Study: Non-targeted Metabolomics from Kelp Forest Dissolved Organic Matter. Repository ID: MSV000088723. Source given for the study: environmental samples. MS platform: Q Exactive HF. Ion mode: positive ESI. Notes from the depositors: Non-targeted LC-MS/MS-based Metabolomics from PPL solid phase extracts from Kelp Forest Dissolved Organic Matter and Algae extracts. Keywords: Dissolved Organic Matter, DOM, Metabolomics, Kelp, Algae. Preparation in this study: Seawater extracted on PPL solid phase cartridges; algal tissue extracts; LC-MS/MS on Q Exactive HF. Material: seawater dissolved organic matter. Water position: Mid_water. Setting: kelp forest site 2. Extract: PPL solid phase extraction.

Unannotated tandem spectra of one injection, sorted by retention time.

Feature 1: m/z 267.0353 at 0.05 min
#Peak m/z|Abund
73.0474|1.00
91.0578|0.87
114.0733|0.04
211.0273|0.08
225.0419|0.05
227.0222|0.11
229.0015|0.35
240.9464|0.03
247.0123|0.06
248.9885|0.05
251.0040|0.09
252.9831|0.28
265.0198|0.21
267.0345|0.22

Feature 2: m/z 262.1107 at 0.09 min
#Peak m/z|Abund
73.0474|0.55
91.0578|0.53
182.0117|0.03
221.0847|0.14
223.9180|0.04
239.0947|1.00
239.1204|0.07

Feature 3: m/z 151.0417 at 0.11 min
#Peak m/z|Abund
67.0548|0.37
68.0332|0.25
73.0474|0.41
75.0442|0.30
81.0706|0.45
93.0543|0.34
95.0498|0.44
95.0860|0.67
100.9359|0.70
105.0700|0.33
109.0651|0.43
109.1015|0.31
123.0808|0.59
151.0410|1.00

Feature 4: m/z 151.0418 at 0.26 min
#Peak m/z|Abund
67.0547|0.76
73.0470|0.34
75.0442|0.32
79.0548|0.39
81.0704|0.50
93.0546|0.35
95.0497|0.32
95.0858|0.93
100.9357|0.67
105.0702|0.54
109.0650|0.70
109.1016|0.54
123.0806|0.51
151.0412|1.00

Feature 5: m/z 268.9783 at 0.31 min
#Peak m/z|Abund
84.0568|0.03
135.9072|0.03
190.2036|0.03
191.0497|0.03
268.9784|1.00

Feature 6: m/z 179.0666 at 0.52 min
#Peak m/z|Abund
115.0242|0.12
133.0347|0.79
138.0401|0.05
151.0451|0.40
156.0506|1.00
174.0249|0.16
174.0611|0.40
179.0657|0.12

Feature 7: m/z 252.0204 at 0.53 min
#Peak m/z|Abund
144.9830|0.03
162.9940|0.09
191.0248|0.04
201.0090|0.03
203.0251|0.28
219.0203|0.14
229.0042|0.07
247.0150|1.00

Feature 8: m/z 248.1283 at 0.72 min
#Peak m/z|Abund
144.9979|0.28
168.0134|0.08
219.8064|0.15
230.1175|0.07
248.1284|1.00

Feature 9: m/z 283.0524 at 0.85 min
#Peak m/z|Abund
68.0263|0.06
83.0499|0.08
89.0603|0.03
110.0601|0.02
111.0443|1.00
194.9998|0.03
219.1137|0.03
247.0707|0.03
251.0247|0.04
265.0825|0.03
265.1178|0.05
267.0001|0.06
268.9779|0.38
283.0562|0.09

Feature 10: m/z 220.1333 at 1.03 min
#Peak m/z|Abund
67.0814|0.02
88.0758|0.02
111.0441|0.02
112.9320|0.02
128.0706|0.03
158.9338|0.02
170.0813|0.03
174.0899|0.03
174.1278|0.02
192.1004|0.02
196.9391|0.03
202.0857|0.02
202.1222|0.03
220.1323|1.00

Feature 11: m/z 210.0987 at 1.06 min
#Peak m/z|Abund
70.0658|0.03
126.0658|0.07
144.9607|0.03
148.9767|0.03
150.0542|0.03
154.0609|0.03
164.0695|0.04
192.0649|0.04
192.1006|0.05
192.1375|0.04
195.0750|0.27
210.0974|1.00

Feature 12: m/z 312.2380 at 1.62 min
#Peak m/z|Abund
57.0708|0.07
70.0658|0.02
74.0970|1.00
110.0601|0.02
124.0762|0.02
166.0858|0.02
178.0867|0.02
220.0977|0.04
238.1438|0.06
248.0918|0.05
252.1598|0.02
294.0969|0.07
294.1354|0.05
294.1694|0.04

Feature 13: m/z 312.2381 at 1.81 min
#Peak m/z|Abund
57.0706|0.07
74.0971|1.00
177.0913|0.05
204.1038|0.06
206.1170|0.06
220.0982|0.06
222.9344|0.05
248.0926|0.11
248.1275|0.05
252.1609|0.06
266.1027|0.05
276.0877|0.07
294.0989|0.14
294.1375|0.10

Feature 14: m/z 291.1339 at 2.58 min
#Peak m/z|Abund
143.0856|0.11
157.1014|0.13
159.0805|0.10
171.0805|0.10
187.0870|0.11
227.1070|0.10
245.0831|0.12
245.1225|0.14
246.1116|0.17
259.1086|0.14
273.0847|0.20
273.1207|0.19
274.1087|0.16
291.1330|1.00

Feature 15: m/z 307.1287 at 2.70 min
#Peak m/z|Abund
124.0755|0.21
145.1014|0.24
159.0802|0.24
173.0961|0.41
187.0749|0.23
187.1124|0.21
201.0903|0.31
215.1046|0.32
243.1031|0.27
261.1197|0.33
275.1388|0.23
289.1150|0.48
289.1539|0.48
307.1262|1.00

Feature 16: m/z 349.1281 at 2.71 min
#Peak m/z|Abund
74.0971|0.64
157.1009|0.62
173.0959|0.64
185.0964|0.49
187.1119|0.50
201.0910|0.76
215.1060|0.70
239.1068|0.49
243.1029|0.54
257.1187|0.56
285.1144|0.80
289.1141|0.50
303.1291|0.85
331.1231|1.00

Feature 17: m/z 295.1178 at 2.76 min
#Peak m/z|Abund
124.0760|0.46
131.0857|0.50
133.1014|0.46
147.0802|0.66
159.0807|0.64
161.0601|0.47
161.0956|0.71
175.0745|0.70
189.0906|0.83
203.0693|0.46
203.1053|0.76
231.0998|0.67
249.1152|0.51
277.1137|1.00

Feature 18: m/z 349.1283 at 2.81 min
#Peak m/z|Abund
157.1009|0.43
173.0959|0.54
185.0957|0.42
197.0953|0.45
201.0907|0.49
211.1111|0.50
215.1064|0.48
229.0853|0.53
239.1062|0.49
243.1019|0.56
257.1165|0.51
285.1136|0.50
303.1256|0.59
331.1236|1.00

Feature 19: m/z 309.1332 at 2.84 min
#Peak m/z|Abund
147.0805|0.49
159.0807|0.55
173.0962|0.58
175.0747|0.62
189.0907|0.60
203.1062|0.51
217.0843|0.77
245.0793|0.56
245.1144|0.51
263.0893|0.49
263.1385|0.80
291.0929|0.87
291.1315|1.00
291.1705|0.47

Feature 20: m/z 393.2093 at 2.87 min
#Peak m/z|Abund
69.0340|0.07
74.0970|0.16
199.1117|0.07
213.0899|0.08
227.1064|0.09
241.1215|0.07
283.0974|0.08
301.1076|0.08
311.0974|0.10
329.1034|0.10
347.1151|0.07
357.1027|0.08
375.1052|0.12
393.2070|1.00

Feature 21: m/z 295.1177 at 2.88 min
#Peak m/z|Abund
84.0814|0.89
124.0757|0.64
133.1015|0.60
147.0806|0.74
159.0803|0.53
161.0960|0.83
175.0750|0.75
175.1127|0.51
189.0908|0.97
203.1064|0.73
213.0904|0.50
231.1016|1.00
249.1142|0.69
277.1127|0.79

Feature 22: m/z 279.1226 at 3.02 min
#Peak m/z|Abund
131.0855|0.67
145.1014|0.87
147.0804|0.69
159.0806|1.00
173.0961|0.97
187.0746|0.69
187.1117|0.81
188.1065|0.85
191.1062|0.68
205.0840|0.78
215.1056|0.73
233.0780|0.69
233.1187|0.84
261.1193|0.87

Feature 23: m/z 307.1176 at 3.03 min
#Peak m/z|Abund
131.0855|0.48
145.1014|0.56
157.1008|0.44
159.0804|0.65
173.0960|0.89
187.0761|0.42
187.1118|0.57
201.0901|0.85
215.1048|0.58
243.1020|0.73
261.1156|0.81
275.1393|0.43
289.1138|0.63
289.1536|1.00

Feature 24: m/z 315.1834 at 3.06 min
#Peak m/z|Abund
60.0451|0.13
74.0970|0.09
93.0706|0.12
100.0761|0.19
130.0424|0.11
143.0855|0.10
145.1011|0.10
157.1013|0.09
220.1688|0.10
261.1967|0.11
269.1181|0.10
279.2065|0.18
297.1746|0.16
315.1821|1.00

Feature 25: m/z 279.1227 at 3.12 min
#Peak m/z|Abund
131.0857|0.53
145.1015|0.71
159.0802|0.63
161.0965|0.48
163.0754|0.51
173.0962|1.00
177.0913|0.53
187.0753|0.58
187.1116|0.62
191.1066|0.49
215.1055|0.73
219.0984|0.51
233.1150|0.70
261.1198|0.52

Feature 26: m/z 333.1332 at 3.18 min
#Peak m/z|Abund
74.0969|0.59
143.0858|0.58
171.1171|0.57
173.0959|0.67
185.0969|0.79
199.1119|0.74
213.0905|0.82
213.1270|0.63
227.1052|0.80
241.0858|0.70
241.1223|1.00
269.1182|0.72
287.1295|0.83
315.1274|0.79

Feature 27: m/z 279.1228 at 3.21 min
#Peak m/z|Abund
145.1011|0.70
159.0808|0.74
159.1162|0.51
173.0961|1.00
187.0754|0.57
187.1107|0.74
191.0693|0.52
191.1061|0.70
215.1067|0.69
219.0984|0.53
233.0777|0.50
233.1185|0.73
234.1117|0.51
261.1181|0.60

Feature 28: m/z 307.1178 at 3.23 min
#Peak m/z|Abund
119.0860|0.50
145.1011|0.65
157.1014|0.51
159.0807|0.64
159.1173|0.50
171.1168|0.53
173.0959|1.00
187.1115|0.66
189.0912|0.50
201.0903|0.94
215.1058|0.85
243.1027|0.80
261.1143|0.93
289.1137|0.73

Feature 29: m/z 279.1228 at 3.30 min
#Peak m/z|Abund
119.0857|0.57
131.0858|0.53
145.1012|0.82
159.0805|0.65
163.0748|0.56
173.0964|1.00
187.0758|0.55
187.1115|0.65
191.1048|0.61
205.0849|0.55
215.1067|0.79
219.1000|0.55
233.1147|0.73
261.1173|0.72

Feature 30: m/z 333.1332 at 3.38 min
#Peak m/z|Abund
74.0970|0.59
157.1012|0.84
173.0960|0.66
183.1163|0.60
185.0961|0.84
189.0912|0.62
199.1114|0.92
213.0907|0.81
217.9219|0.60
227.1064|0.81
241.1218|0.76
269.1177|0.84
287.1293|1.00
315.1298|0.69

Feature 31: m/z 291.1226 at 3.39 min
#Peak m/z|Abund
143.0858|0.53
157.1013|0.84
171.1169|0.61
175.0752|0.52
175.1121|0.52
185.0964|0.73
189.0904|0.59
199.1118|0.85
203.1062|0.61
217.0851|0.66
227.1063|0.53
231.0990|0.53
245.1189|1.00
273.1163|0.68

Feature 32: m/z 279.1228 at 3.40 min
#Peak m/z|Abund
119.0859|0.50
131.0857|0.50
133.1016|0.46
145.1013|0.66
159.0802|0.61
173.0964|1.00
177.0907|0.51
187.1115|0.80
191.1061|0.55
215.1061|0.78
219.0996|0.61
233.1141|0.74
261.0842|0.52
261.1167|0.64

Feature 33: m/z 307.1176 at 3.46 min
#Peak m/z|Abund
145.1015|0.69
159.0809|0.59
171.1166|0.50
173.0960|0.92
187.0753|0.61
187.1115|0.68
201.0907|1.00
201.1260|0.49
215.1066|0.99
219.1003|0.51
243.1020|0.86
247.0981|0.54
261.1145|0.84
289.1114|0.51

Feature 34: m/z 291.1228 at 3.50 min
#Peak m/z|Abund
119.0859|0.58
143.0855|0.61
157.1013|0.78
171.1163|0.60
185.0963|0.74
189.0904|0.70
199.1121|0.83
203.1062|0.88
217.1200|0.61
227.1067|0.65
231.1027|0.60
245.1207|1.00
246.1125|0.88
273.1179|0.71

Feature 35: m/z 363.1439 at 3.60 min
#Peak m/z|Abund
74.0971|0.71
119.0854|0.59
157.1009|0.65
171.1168|0.61
211.1114|0.72
213.0916|0.77
225.1272|0.64
229.1219|0.85
253.1215|0.79
257.1175|0.65
271.1326|0.81
299.1284|1.00
317.1396|0.82
345.1373|0.63

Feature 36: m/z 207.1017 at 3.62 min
#Peak m/z|Abund
59.0498|0.44
73.0654|0.95
105.0704|0.65
119.0858|0.78
133.0651|0.35
133.1014|0.65
147.0805|0.74
161.0597|0.40
161.0961|1.00
165.1037|0.57
189.0893|0.38
190.0861|0.37
193.0130|0.34
207.1006|0.70

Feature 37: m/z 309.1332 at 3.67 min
#Peak m/z|Abund
145.1016|0.61
147.0806|0.60
157.1009|0.60
161.0958|0.74
173.0957|0.63
175.0756|0.66
175.1114|0.65
185.0965|0.60
189.0909|0.65
203.1060|0.86
217.0859|0.71
217.1223|0.77
245.1167|1.00
291.1259|0.83

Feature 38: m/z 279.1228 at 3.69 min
#Peak m/z|Abund
131.0859|0.51
135.0806|0.53
145.1013|0.71
159.0806|0.70
159.1165|0.55
163.0752|0.53
173.0960|1.00
187.1118|0.75
191.1064|0.65
201.0907|0.51
215.1057|0.73
219.1001|0.62
233.1176|0.90
261.1140|0.61

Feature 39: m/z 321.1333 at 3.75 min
#Peak m/z|Abund
145.1011|0.39
157.1011|0.54
159.0803|0.56
159.1168|0.45
173.0958|0.57
175.0751|0.39
187.1116|0.61
201.0909|0.52
215.1065|0.64
229.1216|0.73
257.1179|0.55
275.1298|0.55
303.1261|0.64
321.1368|1.00

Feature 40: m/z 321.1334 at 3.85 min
#Peak m/z|Abund
145.1013|0.43
157.1013|0.42
159.0802|0.39
159.1169|0.39
173.0965|0.57
187.1116|0.55
201.0907|0.48
201.1270|0.40
215.1064|0.62
229.1225|0.60
257.1180|0.57
275.1292|0.68
303.1262|0.64
321.1364|1.00

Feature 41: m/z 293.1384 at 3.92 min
#Peak m/z|Abund
145.1014|0.72
159.0808|0.79
159.1173|0.63
173.0964|1.00
187.0751|0.63
187.1119|0.94
201.0914|0.77
201.1269|0.58
219.0997|0.58
229.1224|0.89
233.1180|0.63
247.0969|0.59
247.1304|0.71
275.1296|0.69

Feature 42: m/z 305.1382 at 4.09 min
#Peak m/z|Abund
143.0856|0.59
157.1014|0.86
171.1169|0.87
173.0959|0.71
185.0961|0.70
189.0916|0.62
199.1116|0.83
213.1273|0.76
217.1218|0.74
231.1003|0.62
241.1216|0.68
259.0986|0.66
259.1340|1.00
287.1299|0.73

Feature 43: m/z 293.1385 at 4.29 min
#Peak m/z|Abund
119.0861|0.51
145.1010|0.63
159.0806|0.64
159.1169|0.65
173.0959|1.00
175.1121|0.57
187.1116|0.98
201.0902|0.61
201.1267|0.58
215.1066|0.64
229.1224|0.75
233.1149|0.58
247.1360|0.81
275.1326|0.76

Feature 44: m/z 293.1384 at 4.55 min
#Peak m/z|Abund
145.1011|0.57
159.0806|0.44
159.1167|0.66
173.0962|0.65
177.0907|0.45
187.1116|0.68
201.0916|0.44
201.1274|0.52
215.1067|0.49
229.1224|0.60
233.1162|0.50
247.1337|0.66
275.1290|0.68
293.1396|1.00

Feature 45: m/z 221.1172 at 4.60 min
#Peak m/z|Abund
105.0703|0.42
107.0857|0.21
119.0858|0.53
133.0649|0.26
133.1013|0.57
147.0805|0.44
147.1167|0.34
157.1013|0.23
161.0599|0.32
161.0961|0.63
175.0757|0.36
175.1119|0.69
203.1062|0.34
221.1146|1.00

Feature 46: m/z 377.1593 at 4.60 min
#Peak m/z|Abund
74.0970|0.75
157.1011|0.68
173.0964|0.79
199.1116|0.61
215.1058|0.69
225.1271|0.68
227.1064|0.61
243.1370|0.61
253.1223|0.71
267.1383|0.79
271.1330|0.67
285.1490|0.70
313.1437|1.00
331.1562|0.61

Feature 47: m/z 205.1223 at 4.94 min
#Peak m/z|Abund
105.0703|0.25
119.0858|0.24
131.0856|0.56
135.0807|0.22
145.0653|0.23
145.1012|0.72
159.0806|0.37
159.1170|0.71
163.1118|0.25
177.0911|0.25
177.1277|0.22
187.0754|0.22
187.1116|0.31
205.1214|1.00

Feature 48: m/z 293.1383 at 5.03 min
#Peak m/z|Abund
72.0814|0.51
119.0859|0.51
159.0807|0.53
159.1169|0.58
173.0960|0.67
187.1118|0.72
201.1277|0.57
205.1219|0.57
215.1065|0.51
229.1226|0.80
233.1153|0.57
247.1331|0.87
275.1281|0.53
293.1377|1.00

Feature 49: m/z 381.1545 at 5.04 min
#Peak m/z|Abund
74.0970|0.48
109.0651|0.35
119.0859|0.29
145.1012|0.31
187.1118|0.30
201.0918|0.32
215.1068|0.35
229.1226|0.35
271.1328|0.33
299.1274|0.34
317.1448|0.31
349.1371|0.35
363.1418|0.34
381.1503|1.00

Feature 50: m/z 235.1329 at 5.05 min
#Peak m/z|Abund
99.0920|0.29
105.0702|0.35
119.0859|0.42
133.1011|0.35
147.0806|0.37
147.1169|0.38
151.0754|0.82
161.0963|0.48
175.0748|0.32
175.1118|0.47
189.0909|0.34
189.1271|0.44
217.1218|0.31
235.1315|1.00

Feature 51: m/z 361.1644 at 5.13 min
#Peak m/z|Abund
147.0808|0.29
157.1015|0.37
161.0959|0.33
171.1171|0.30
173.0968|0.28
187.1120|0.30
199.1112|0.33
241.1231|0.30
255.1379|0.38
269.1530|0.38
297.1482|0.43
315.1588|0.45
343.1542|0.43
361.1683|1.00

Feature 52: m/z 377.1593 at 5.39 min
#Peak m/z|Abund
74.0968|0.19
107.0858|0.16
119.0854|0.16
133.1012|0.15
161.0964|0.15
171.1172|0.15
173.0962|0.15
211.1130|0.16
271.1326|0.17
285.1482|0.19
313.1433|0.22
331.1534|0.21
359.1471|0.15
377.1568|1.00

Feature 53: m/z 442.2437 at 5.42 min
#Peak m/z|Abund
57.0707|0.10
74.0970|1.00
81.0707|0.02
107.0856|0.02
121.1024|0.02
131.0852|0.02
175.0758|0.02
219.0627|0.06
273.1130|0.02
290.2039|0.02
362.1893|0.10
410.2253|0.05
424.1504|0.06
424.2752|0.02

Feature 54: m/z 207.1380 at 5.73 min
#Peak m/z|Abund
71.0498|0.62
105.0702|0.51
109.0651|0.33
119.0858|0.66
123.0806|0.32
133.1012|0.45
137.0962|1.00
147.0806|0.47
147.1170|0.54
149.0963|0.38
161.0962|0.47
161.1326|0.40
189.1270|0.31
207.1368|0.77

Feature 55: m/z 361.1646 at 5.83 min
#Peak m/z|Abund
107.0862|0.31
109.0652|0.30
119.0852|0.33
135.0804|0.30
145.1017|0.32
213.1279|0.29
227.1058|0.33
241.1212|0.29
255.1379|0.32
269.1532|0.45
297.1485|0.35
315.1592|0.54
343.1539|0.54
361.1633|1.00

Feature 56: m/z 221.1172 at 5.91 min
#Peak m/z|Abund
105.0704|0.49
119.0859|0.62
133.0650|0.33
133.1013|0.70
147.0806|0.37
147.1172|0.48
161.0602|0.33
161.0962|0.92
161.1325|0.30
175.1118|0.61
175.1482|0.28
203.1068|0.43
203.1423|0.35
221.1158|1.00

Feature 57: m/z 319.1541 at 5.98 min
#Peak m/z|Abund
119.0858|0.38
157.1011|0.48
161.0960|0.35
171.1167|0.59
185.0955|0.40
185.1319|0.43
199.1118|0.43
213.1281|0.44
241.1219|0.36
255.1379|0.47
259.1326|0.40
273.1491|0.50
301.1435|0.50
319.1530|1.00

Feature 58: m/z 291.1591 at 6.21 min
#Peak m/z|Abund
119.0861|0.40
145.1009|0.40
157.1009|0.48
159.1172|0.41
171.1165|0.43
185.0957|0.34
189.0912|0.38
217.1221|0.59
231.1015|0.40
231.1378|0.55
245.1172|0.36
245.1536|0.47
273.1478|0.40
291.1578|1.00

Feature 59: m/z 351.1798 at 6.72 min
#Peak m/z|Abund
93.0702|0.09
107.0861|0.11
119.0856|0.11
121.1013|0.09
123.0809|0.09
135.0807|0.09
145.1014|0.09
157.1011|0.11
159.1172|0.09
161.0960|0.09
175.1120|0.09
213.1281|0.09
333.1694|0.13
351.1786|1.00

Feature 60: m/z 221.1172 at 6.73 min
#Peak m/z|Abund
105.0703|0.50
119.0857|0.76
121.1012|0.38
133.1012|0.81
147.0806|0.40
147.1170|0.82
161.0961|0.90
161.1326|0.47
163.1115|0.40
175.1118|0.59
175.1481|0.36
179.1071|0.34
203.1064|0.42
221.1150|1.00

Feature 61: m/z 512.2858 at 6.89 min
#Peak m/z|Abund
57.0707|0.10
73.0294|0.05
74.0970|1.00
107.0856|0.03
109.1022|0.04
181.1222|0.12
183.1162|0.03
225.1125|0.10
229.1172|0.03
283.1704|0.09
345.2059|0.04
373.2012|0.10
382.3886|0.04
512.2925|0.06

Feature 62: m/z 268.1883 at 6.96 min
#Peak m/z|Abund
54.0664|0.05
59.0373|0.05
60.0748|0.05
79.0549|0.04
81.0705|0.11
95.0861|0.07
123.0809|0.11
140.1077|0.06
182.0013|0.06
208.1399|0.07
268.1869|1.00

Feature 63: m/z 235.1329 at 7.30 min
#Peak m/z|Abund
105.0703|0.49
119.0857|0.80
133.0650|0.67
133.1012|0.74
147.0802|0.65
147.1168|0.61
161.0965|0.66
161.1328|0.55
175.0753|0.61
175.1121|0.98
189.1278|0.49
217.0861|0.46
217.1223|0.52
235.1315|1.00

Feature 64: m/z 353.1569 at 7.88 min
#Peak m/z|Abund
69.0342|0.07
81.0705|0.09
85.0652|0.07
91.0546|0.08
93.0704|0.10
95.0860|0.11
105.0701|0.09
107.0860|0.12
109.0652|0.09
121.1018|0.09
145.1010|0.07
159.1172|0.10
219.9575|0.11
353.1568|1.00

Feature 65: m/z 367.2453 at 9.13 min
#Peak m/z|Abund
69.0705|0.12
74.0970|0.16
81.0703|0.11
93.0698|0.12
95.0857|0.09
105.0707|0.08
107.0857|0.14
109.1015|0.14
119.0860|0.10
135.1172|0.08
154.1222|0.12
157.1015|0.08
173.0951|0.08
367.2453|1.00

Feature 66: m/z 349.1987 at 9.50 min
#Peak m/z|Abund
69.0705|0.09
81.0703|0.10
95.0859|0.10
105.0702|0.08
107.0859|0.10
109.1014|0.08
119.0858|0.10
129.1022|0.13
133.1011|0.08
145.0998|0.10
159.1171|0.08
234.1239|0.12
257.1900|0.08
349.1988|1.00

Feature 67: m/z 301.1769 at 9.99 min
#Peak m/z|Abund
81.0703|0.09
95.0858|0.11
107.0855|0.08
109.1014|0.13
119.0859|0.08
121.1014|0.10
133.1015|0.08
145.1015|0.08
147.0810|0.08
171.1171|0.08
241.1594|0.09
283.1684|0.08
283.2025|0.07
301.1782|1.00

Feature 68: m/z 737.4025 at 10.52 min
#Peak m/z|Abund
81.9314|0.03
83.0108|0.05
111.0420|0.16
127.0367|0.17
155.0683|0.05
156.0760|0.05
171.0630|0.10
199.0940|0.15
215.0891|0.06
259.1157|0.03
287.1466|0.09
303.1420|0.05
303.3284|0.05
737.4011|1.00

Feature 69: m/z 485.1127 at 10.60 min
#Peak m/z|Abund
57.0706|0.22
74.0971|1.00
80.9485|0.40
95.0865|0.20
109.1019|0.18
138.0116|0.17
217.7838|0.47
217.8079|0.46
267.1773|0.19
303.3306|0.34
485.1154|0.33

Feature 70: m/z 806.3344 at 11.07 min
#Peak m/z|Abund
57.0706|0.16
74.0970|1.00
147.1171|0.02
189.0309|0.02
217.1312|0.03
239.0464|0.03
244.9396|0.14
377.0334|0.13
433.0963|0.09
565.0607|0.03
621.1204|0.08
677.1823|0.18
733.2460|0.13

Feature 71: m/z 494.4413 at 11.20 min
#Peak m/z|Abund
57.0705|0.11
74.0970|1.00
172.0387|0.03
217.1973|0.17
303.3237|0.06

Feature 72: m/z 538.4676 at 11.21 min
#Peak m/z|Abund
57.0706|0.12
74.0970|1.00
128.8470|0.03
220.0503|0.11

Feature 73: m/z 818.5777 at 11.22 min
#Peak m/z|Abund
57.0706|0.13
74.0970|1.00
105.1414|0.04
169.0314|0.04
169.0507|0.04
362.3203|0.04
527.8987|0.04
642.3123|0.05
665.4399|0.11

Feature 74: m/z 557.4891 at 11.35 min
#Peak m/z|Abund
57.0706|0.10
74.0970|1.00
313.2736|0.11

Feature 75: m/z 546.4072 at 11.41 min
#Peak m/z|Abund
57.0706|0.13
74.0970|1.00
75.9095|0.03
101.9707|0.05
218.0789|0.21
303.3242|0.05
305.3056|0.04
361.1928|0.12

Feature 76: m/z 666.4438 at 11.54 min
#Peak m/z|Abund
57.0706|0.16
67.9787|0.05
67.9834|0.06
71.0866|0.06
74.0970|1.00
80.0462|0.06
108.1151|0.05
171.0139|0.12
313.9895|0.05
351.9397|0.06
377.0087|0.07
584.3553|0.06

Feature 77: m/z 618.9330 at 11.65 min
#Peak m/z|Abund
56.0030|0.02
57.0707|0.13
59.0344|0.02
74.0971|1.00
196.1953|0.03
303.3215|0.03

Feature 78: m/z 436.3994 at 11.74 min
#Peak m/z|Abund
57.0707|0.11
74.0970|1.00
96.1159|0.05
182.8129|0.06
216.2119|0.06
316.7504|0.06

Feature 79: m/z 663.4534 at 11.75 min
#Peak m/z|Abund
55.0281|0.04
57.0706|0.20
74.0969|0.03
251.0468|0.02
327.0777|0.34
383.1409|0.49
439.2032|0.58
495.2659|1.00
551.3287|0.38
607.3915|0.08
663.4466|0.03

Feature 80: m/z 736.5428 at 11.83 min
#Peak m/z|Abund
57.0705|0.13
74.0970|1.00
327.0789|0.02
383.1393|0.04
439.2035|0.06
495.2652|0.11
551.3256|0.06
607.3867|0.04

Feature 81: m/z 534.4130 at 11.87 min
#Peak m/z|Abund
74.0970|0.15
114.1201|0.07
303.3336|0.13
311.1307|0.06
435.4227|0.07
512.1672|0.06
534.4126|1.00

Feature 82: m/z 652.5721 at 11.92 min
#Peak m/z|Abund
57.0706|0.08
74.0970|1.00
191.7890|0.05
216.9754|0.11
217.0010|0.21
244.0717|0.04
303.3171|0.08
303.3514|0.05
482.0277|0.06

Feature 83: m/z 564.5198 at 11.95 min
#Peak m/z|Abund
56.9126|0.04
57.0707|0.11
69.1016|0.04
74.0970|1.00
140.0959|0.04
153.0755|0.04
303.3330|0.12
304.1005|0.04

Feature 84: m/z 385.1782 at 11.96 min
#Peak m/z|Abund
74.0970|0.11
331.2733|0.06
335.7161|0.06
365.1125|0.07
385.1808|1.00

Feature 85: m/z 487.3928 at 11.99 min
#Peak m/z|Abund
57.0706|0.08
74.0970|1.00
216.8040|0.33
303.3245|0.11
303.7830|0.05
312.2656|0.05
379.1450|0.05

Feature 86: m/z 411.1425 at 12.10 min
#Peak m/z|Abund
62.9825|0.06
142.8667|0.05
198.9649|0.67
242.9545|1.00
327.0484|0.70
411.1428|0.23

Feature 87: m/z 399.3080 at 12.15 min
#Peak m/z|Abund
53.1883|0.05
58.6925|0.06
74.0971|0.22
88.1318|0.05
224.4130|0.12
264.6870|0.06
399.3092|1.00

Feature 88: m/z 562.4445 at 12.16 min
#Peak m/z|Abund
74.0972|0.06
216.8330|0.12
216.8595|0.11
303.3137|0.04
303.3458|0.04
485.4467|0.03
562.4466|1.00

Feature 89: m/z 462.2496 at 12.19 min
#Peak m/z|Abund
57.0709|0.05
59.0499|0.05
74.0970|0.35
90.9771|0.06
149.8222|0.05
155.0656|0.05
202.9623|0.43
220.9727|1.00
303.3304|0.07
305.0611|0.06
305.1688|0.06
406.9931|0.05

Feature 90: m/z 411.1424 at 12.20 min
#Peak m/z|Abund
62.9824|0.07
74.0970|0.08
198.9647|0.71
216.9146|0.06
242.9549|1.00
303.3278|0.05
327.0486|0.51
349.6788|0.06
372.1176|0.08
411.1410|0.22

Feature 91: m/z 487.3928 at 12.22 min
#Peak m/z|Abund
74.0970|1.00
216.9040|0.10
217.7950|0.45
414.3667|0.11
